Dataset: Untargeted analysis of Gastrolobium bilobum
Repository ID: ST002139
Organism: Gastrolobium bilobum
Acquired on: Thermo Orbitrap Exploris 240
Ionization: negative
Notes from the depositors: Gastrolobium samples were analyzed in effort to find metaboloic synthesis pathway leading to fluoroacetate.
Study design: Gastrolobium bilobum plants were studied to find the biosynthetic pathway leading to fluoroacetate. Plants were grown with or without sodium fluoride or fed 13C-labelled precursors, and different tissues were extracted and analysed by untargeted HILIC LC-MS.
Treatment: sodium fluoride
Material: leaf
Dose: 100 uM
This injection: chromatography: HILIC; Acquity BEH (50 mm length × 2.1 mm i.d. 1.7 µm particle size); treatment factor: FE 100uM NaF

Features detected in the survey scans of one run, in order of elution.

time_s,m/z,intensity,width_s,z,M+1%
111,144.9774,3.3e5,9,-,-
111,157.8719,1.1e5,3,-,-
111,188.9332,6.5e4,3,-,-
111,207.0662,5.5e4,1,-,-
112,218.9634,5.8e5,8,-,-
112,146.9660,1.8e5,3,-,-
112,317.1010,9.2e4,2,-,-
112,217.0484,8.0e4,1,-,-
112,316.8745,7.3e4,4,-,-
112,235.9536,5.5e4,3,-,-
112,315.0723,6.4e5,1,-,-
112,155.8742,1.8e5,4,-,-
112,181.0718,1.5e5,1,-,-
112,383.0599,1.1e5,1,-,-
112,219.9630,6.9e4,8,-,-
112,227.0772,5.9e4,1,-,-
112,200.9530,5.8e4,8,-,-
112,245.9842,5.3e4,7,-,-
112,98.9719,2.4e5,9,-,-
112,236.0890,8.3e4,1,-,-
112,182.9780,6.9e4,5,-,-
112,282.0944,5.8e4,1,-,-
112,371.1196,8.6e4,1,-,-
112,395.1172,7.3e4,2,-,-
112,232.7638,5.6e4,2,-,-
112,170.8710,5.4e4,1,-,-
112,384.8623,8.1e4,4,-,-
112,173.9575,7.2e4,3,-,-
112,328.0454,6.6e5,1,1,12
112,400.9093,1.7e5,4,-,-
112,396.0326,1.5e5,1,-,-
112,197.9631,1.5e5,2,-,-
112,208.0615,1.3e5,1,-,-
112,57.9757,7.1e4,11,-,-
112,464.0200,6.3e4,1,-,-
113,220.9596,9.1e4,7,-,-
113,226.8013,7.9e4,4,-,-
113,322.8932,6.2e4,3,-,-
113,478.8521,5.9e4,4,-,-
113,183.0332,5.7e4,1,-,-
113,293.0491,5.7e5,3,1,11
113,327.1298,3.3e5,2,-,-
113,343.0460,1.2e5,2,-,-
113,367.9066,9.5e4,4,-,-
113,285.9085,8.4e4,3,-,-
113,385.1141,8.1e4,1,-,-
113,104.9539,7.3e4,6,-,-
113,192.9288,6.7e4,10,-,-
113,210.8842,6.0e4,4,-,-
113,224.8035,1.0e5,4,-,-
113,242.0518,2.6e5,4,-,-
113,254.9604,8.5e4,1,-,-
113,256.9583,6.2e4,1,-,-
113,190.0356,5.2e4,2,-,-
113,157.0619,3.9e5,1,-,-
113,258.9159,3.5e5,5,-,-
113,332.9219,2.7e5,5,-,-
113,133.0506,2.2e5,1,-,-
113,242.9434,6.6e4,2,-,-
113,181.0605,5.8e4,1,-,-
114,326.9034,4.1e5,4,-,-
114,142.8967,1.0e5,2,-,-
114,307.0647,8.5e4,2,-,-
114,109.0408,8.2e4,1,-,-
114,147.0299,6.5e4,2,-,-
114,297.0827,5.1e4,2,-,-
114,80.9748,4.4e5,9,-,-
114,173.0091,3.0e5,2,-,-
114,146.9386,2.7e5,10,-,-
114,75.0087,2.2e5,14,-,-
114,318.9798,2.2e5,4,1,15
114,344.9791,1.8e5,3,-,-
114,188.0564,1.5e5,1,-,-
114,203.0562,1.4e5,1,-,-
114,144.9919,1.1e5,3,-,-
114,396.8921,5.4e4,3,-,-
114,161.0456,4.1e5,2,-,-
114,98.9068,2.8e5,2,-,-
114,299.9191,2.7e5,1,-,-
114,462.8785,1.8e5,3,-,-
114,99.0088,1.8e5,1,-,-
114,87.0087,1.4e5,4,-,-
114,100.9050,1.1e5,1,-,-
114,232.9246,9.2e4,1,-,-
114,262.9761,8.8e4,2,-,-
114,144.8944,7.8e4,1,-,-
114,275.9943,6.7e4,1,-,-
114,176.0388,5.9e4,1,-,-
114,193.0717,3.8e5,1,-,-
114,133.0507,3.3e5,1,-,-
114,299.0773,3.3e5,1,1,18
114,129.9758,3.1e5,4,-,-
114,68.9957,3.0e5,3,-,-
114,191.0197,2.7e5,1,-,-
114,173.9262,2.3e5,1,-,-
114,71.0138,2.1e5,2,-,-
114,191.0561,1.6e5,2,-,-
114,237.0253,1.6e5,2,-,-
114,131.0350,1.2e5,1,-,-
114,283.1036,1.1e5,1,-,-
114,126.9050,1.0e5,4,-,-
114,129.9364,9.2e4,1,-,-
114,367.0648,9.1e4,1,-,-
114,349.9948,9.1e4,1,-,-
114,292.9972,8.1e4,1,-,-
114,444.9729,7.4e4,2,-,-
114,277.0388,7.2e4,1,-,-
114,165.0405,5.5e4,1,-,-
114,118.9926,5.2e5,6,-,-
114,119.0350,4.7e5,2,-,-
114,394.8907,4.7e5,4,1,11
114,143.0350,2.3e5,2,-,-
114,102.9568,1.9e5,4,-,-
114,149.0455,1.8e5,2,-,-
114,59.0138,1.8e5,2,-,-
114,131.0714,1.3e5,1,-,-
114,491.1408,1.2e5,1,-,-
114,174.9559,1.1e5,2,-,-
114,190.8883,1.0e5,2,-,-
114,197.0932,9.6e4,1,-,-
114,306.9193,9.3e4,4,-,-
114,261.0617,8.4e4,1,-,-
114,145.0506,8.1e4,1,-,-
114,187.8888,7.2e4,2,-,-
114,111.0088,6.1e4,1,-,-
114,201.0383,5.3e4,2,-,-
114,173.0455,5.2e4,4,-,-
114,184.8897,5.2e4,4,-,-
114,160.0615,5.9e5,1,-,-
114,220.0826,4.6e5,2,1,12
114,173.0819,3.8e5,1,-,-
114,101.0244,2.6e5,2,-,-
114,129.0194,2.0e5,1,-,-
114,245.0779,1.3e5,1,-,-
114,316.0417,1.0e5,1,-,-
114,123.9021,9.7e4,8,-,-
114,375.0284,9.6e4,1,-,-
114,245.0435,6.8e4,2,-,-
114,294.9823,6.3e4,4,-,-
114,128.0353,5.6e4,2,-,-
114,222.0984,3.2e5,1,-,-
114,313.1142,2.8e5,1,-,-
114,212.9792,2.3e5,9,-,-
114,208.0285,2.2e5,1,-,-
114,268.1039,2.0e5,1,-,-
114,168.9894,1.3e5,7,-,-
114,201.1245,1.0e5,1,-,-
114,248.0540,8.7e4,1,-,-
115,93.0079,5.3e5,4,-,-
115,255.0721,2.3e5,1,-,-
115,468.8966,1.6e5,4,-,-
115,188.8876,1.1e5,1,-,-
115,84.9907,7.7e4,1,-,-
115,157.0118,7.1e4,2,-,-
115,374.9067,6.3e4,5,-,-
115,230.9697,1.0e5,1,-,-
115,346.1258,9.9e4,2,-,-
115,536.8840,9.6e4,1,-,-
115,530.8659,9.5e4,2,-,-
115,227.0596,7.9e4,2,-,-
115,604.8711,7.3e4,1,-,-
115,195.0511,7.0e4,1,-,-
115,598.8529,6.5e4,1,-,-
115,630.8791,5.4e4,1,-,-
115,442.8941,5.3e4,2,-,-
115,691.3797,8.7e4,1,-,-
115,50.3251,5.2e4,2,-,-
115,588.8976,5.8e5,2,1,12
115,656.8849,5.2e5,1,1,11
115,724.8723,4.0e5,1,1,13
115,690.8785,3.3e5,1,-,-
115,792.8596,2.4e5,1,1,17
115,758.8659,2.3e5,1,-,-
115,826.8532,1.6e5,1,-,-
115,860.8472,1.1e5,1,-,-
115,894.8400,8.2e4,1,-,-
115,91.0096,8.2e4,2,-,-
115,657.3876,7.6e4,1,2,77
115,732.8596,6.4e4,1,-,-
115,236.8305,5.2e4,7,-,-
115,622.8915,1.7e5,1,-,-
115,759.3674,6.2e4,1,-,-
115,623.3932,5.2e4,1,-,-
116,119.0349,4.7e5,1,-,-
116,220.0826,3.4e5,1,-,-
116,334.0756,1.2e5,1,-,-
116,305.0182,1.1e5,2,-,-
116,507.1354,9.3e4,2,-,-
116,90.9950,5.4e4,6,-,-
116,293.0272,1.5e5,1,-,-
116,226.0650,1.1e5,2,-,-
116,397.0752,8.7e4,2,-,-
116,161.0455,2.7e5,2,-,-
116,275.0385,1.4e5,2,-,-
116,325.1142,9.8e4,2,-,-
116,412.1460,6.3e4,1,-,-
116,187.1088,6.1e4,2,-,-
116,227.0773,6.6e5,2,1,11
116,119.0350,4.7e5,1,-,-
116,329.0880,3.5e5,2,1,20
116,131.0350,1.9e5,2,-,-
116,371.1196,1.5e5,2,-,-
116,59.0139,9.6e4,2,-,-
116,128.0353,8.7e4,2,-,-
116,309.1127,8.4e4,1,-,-
116,357.1401,7.4e4,1,-,-
117,297.1192,2.7e5,1,1,17
117,175.0248,2.4e5,1,-,-
117,255.0722,2.3e5,2,-,-
117,71.0139,1.1e5,1,-,-
117,231.0485,1.0e5,1,-,-
117,97.0119,7.7e4,1,-,-
117,101.0244,2.4e5,2,-,-
117,299.0984,2.1e5,2,-,-
117,172.0615,9.9e4,2,-,-
117,196.0228,5.6e4,1,-,-
117,368.9615,5.5e4,2,-,-
117,146.0459,9.5e4,1,-,-
117,243.0509,6.5e4,1,-,-
117,341.1088,6.0e4,1,-,-
117,142.9986,5.4e4,1,-,-
117,439.1068,5.8e4,2,-,-
117,436.9488,5.2e4,1,-,-
117,293.0491,1.5e5,2,-,-
117,307.0647,8.6e4,2,-,-
118,323.0596,1.3e5,2,-,-
118,229.0483,1.3e5,1,-,-
118,215.0329,6.7e4,2,-,-
118,173.9262,3.6e5,2,-,-
118,129.9364,2.3e5,1,-,-
118,306.9192,6.4e4,3,-,-
118,174.9262,6.0e4,1,-,-
118,226.8012,5.3e4,1,-,-
118,61.9884,6.6e5,1,-,-
118,144.9235,4.5e5,2,-,-
118,100.9336,4.2e5,2,-,-
118,116.9286,1.2e5,3,-,-
118,145.9236,6.1e4,1,-,-
118,101.9338,5.9e4,2,-,-
118,157.8719,5.2e4,1,-,-
118,397.0964,3.5e5,1,1,11
118,136.8631,3.2e5,1,-,-
118,308.0989,1.8e5,1,-,-
118,346.0992,1.2e5,1,-,-
118,319.0802,1.1e5,1,-,-
118,283.1036,1.0e5,1,-,-
118,411.1121,2.8e5,1,1,13
118,394.8907,2.7e5,2,-,-
118,333.0959,7.1e4,1,-,-
118,425.0912,5.3e4,1,-,-
118,93.0078,5.1e5,2,-,-
118,155.8742,9.5e4,2,-,-
119,326.9034,1.9e5,4,-,-
119,462.8784,9.0e4,2,-,-
119,360.1148,7.7e4,1,-,-
119,102.9568,7.2e4,3,-,-
119,182.9777,8.7e4,2,-,-
119,278.0994,7.9e4,1,-,-
119,177.9031,5.3e4,1,-,-
119,337.0778,5.9e5,1,1,14
119,75.0087,2.1e5,17,-,-
119,68.9958,1.5e5,4,-,-
119,211.0823,1.9e5,1,-,-
119,387.1147,1.1e5,1,-,-
119,218.9639,7.8e4,2,-,-
119,171.0299,5.7e4,3,-,-
119,129.9758,2.9e5,3,-,-
119,118.9926,2.9e5,7,-,-
119,237.0252,2.2e5,1,-,-
119,217.0330,1.8e5,2,-,-
119,172.9579,9.3e4,2,-,-
119,111.0088,8.3e4,1,-,-
119,255.9271,7.3e4,1,-,-
119,258.9255,7.0e4,1,-,-
119,142.9987,6.9e4,1,-,-
119,189.9969,6.0e4,3,-,-
119,263.9276,5.5e4,1,-,-
119,232.9314,6.0e5,1,1,16
119,173.0095,2.7e5,1,-,-
119,105.0193,2.6e5,2,-,-
119,274.9739,2.4e5,1,-,-
119,99.0088,2.0e5,2,-,-
119,217.1194,1.6e5,1,-,-
119,189.0405,1.4e5,1,-,-
119,130.0510,1.2e5,1,-,-
119,261.9255,1.1e5,1,-,-
119,198.0385,9.2e4,1,-,-
119,260.9261,7.2e4,1,-,-
119,233.9707,6.6e4,1,-,-
119,259.9248,6.5e4,1,-,-
119,212.0176,6.3e4,1,-,-
119,275.9814,5.5e4,1,-,-
119,188.9418,5.2e4,1,-,-
120,144.0302,1.1e5,1,-,-
120,264.9344,7.0e4,3,-,-
120,160.0615,5.3e4,1,-,-
120,389.1123,6.1e4,1,-,-
120,364.1549,1.1e5,1,-,-
120,258.9159,1.7e5,4,-,-
120,197.9632,1.4e5,3,-,-
120,307.0670,1.3e5,1,-,-
120,138.8601,7.0e4,2,-,-
120,224.8035,5.4e4,4,-,-
121,98.9068,9.8e4,4,-,-
121,180.8997,6.1e4,4,-,-
121,93.0079,5.0e5,4,-,-
121,374.0941,5.8e4,1,-,-
121,446.9804,1.5e5,1,-,-
121,514.9682,7.5e4,1,-,-
121,410.9303,5.2e4,1,-,-
121,509.0252,3.0e5,1,1,16
121,378.9931,2.8e5,1,-,-
121,327.9957,2.3e5,1,-,-
121,527.1287,1.2e5,1,-,-
121,447.0932,8.3e4,1,-,-
121,483.1023,6.5e4,1,-,-
121,302.0729,6.1e5,1,1,9
121,275.0540,5.4e5,1,1,11
121,283.1035,5.3e5,1,1,12
121,353.0702,5.1e5,1,-,-
121,319.0801,4.0e5,1,1,13
121,118.0507,2.6e5,1,-,-
121,285.0827,2.2e5,1,-,-
121,433.1562,1.5e5,1,-,-
121,119.0350,7.6e4,1,-,-
121,131.0350,6.9e4,2,-,-
121,221.0666,5.9e4,2,-,-
121,389.1301,1.7e5,1,-,-
121,300.9768,1.1e5,1,-,-
121,326.9793,7.5e4,1,-,-
121,403.1458,6.6e4,1,-,-
121,403.0669,6.2e4,1,-,-
121,465.0840,5.7e4,1,-,-
121,493.1776,5.6e4,1,-,-
121,449.1510,5.6e4,1,-,-
121,345.1039,5.5e4,1,-,-
121,447.1720,5.2e4,1,-,-
122,384.0581,1.0e5,1,-,-
122,402.1618,6.1e5,1,1,16
122,390.1252,3.0e5,1,1,15
122,309.0828,5.6e4,4,-,-
122,259.0911,6.2e5,1,-,-
122,327.1297,5.6e5,1,1,13
122,254.0258,4.0e5,1,-,-
122,446.1880,3.6e5,1,1,25
122,258.9789,3.2e5,1,1,11
122,310.0779,3.0e5,1,-,-
122,441.1225,2.7e5,1,1,20
122,322.0133,2.2e5,1,-,-
122,226.9965,2.1e5,4,-,-
122,93.0206,1.9e5,1,-,-
122,302.0470,1.7e5,1,-,-
122,363.1065,1.7e5,1,-,-
122,135.0299,1.5e5,3,-,-
122,233.9364,1.5e5,1,-,-
122,292.0675,1.2e5,1,-,-
122,68.9958,1.0e5,1,-,-
122,477.1825,7.2e4,1,-,-
122,337.0342,7.0e4,1,-,-
122,304.9842,6.4e4,1,-,-
122,365.1036,5.9e4,1,-,-
122,249.9423,5.4e4,2,-,-
122,304.0341,3.1e5,1,-,-
122,390.0006,1.2e5,1,-,-
122,372.0216,9.6e4,1,-,-
122,188.9419,8.0e4,1,-,-
122,182.9773,7.7e4,2,-,-
122,217.9759,7.5e4,1,-,-
122,290.0859,7.0e4,1,-,-
122,215.9494,6.3e4,1,-,-
122,217.9471,5.2e4,1,-,-
122,371.1195,2.2e5,1,1,14
122,457.9882,6.4e4,1,-,-
122,332.0961,6.2e4,1,-,-
122,315.0933,6.0e4,1,-,-
122,439.1068,5.5e4,2,-,-
122,269.0878,3.5e5,1,-,-
122,388.1463,8.7e4,1,-,-
123,357.1042,1.6e5,1,-,-
123,332.0836,1.0e5,1,-,-
123,182.0571,6.2e4,1,-,-
123,388.1098,5.7e4,2,-,-
123,374.0941,7.0e4,1,-,-
123,385.1357,6.0e4,1,-,-
123,305.0643,5.4e4,1,-,-
123,146.9660,3.0e5,2,-,-
123,271.0685,1.4e5,1,-,-
123,234.0231,9.1e4,3,-,-
123,142.9817,6.0e4,7,-,-
123,217.0830,2.2e5,1,-,-
123,239.0653,7.0e4,1,-,-
123,188.9330,5.2e4,2,-,-
123,462.8781,5.2e4,2,-,-
123,434.0091,6.1e4,1,-,-
123,93.0079,5.2e5,4,-,-
123,299.9192,4.6e5,4,1,15
123,197.9632,1.8e5,2,-,-
123,366.0223,1.3e5,1,-,-
123,412.0276,7.1e4,1,-,-
124,259.0435,3.4e5,2,-,-
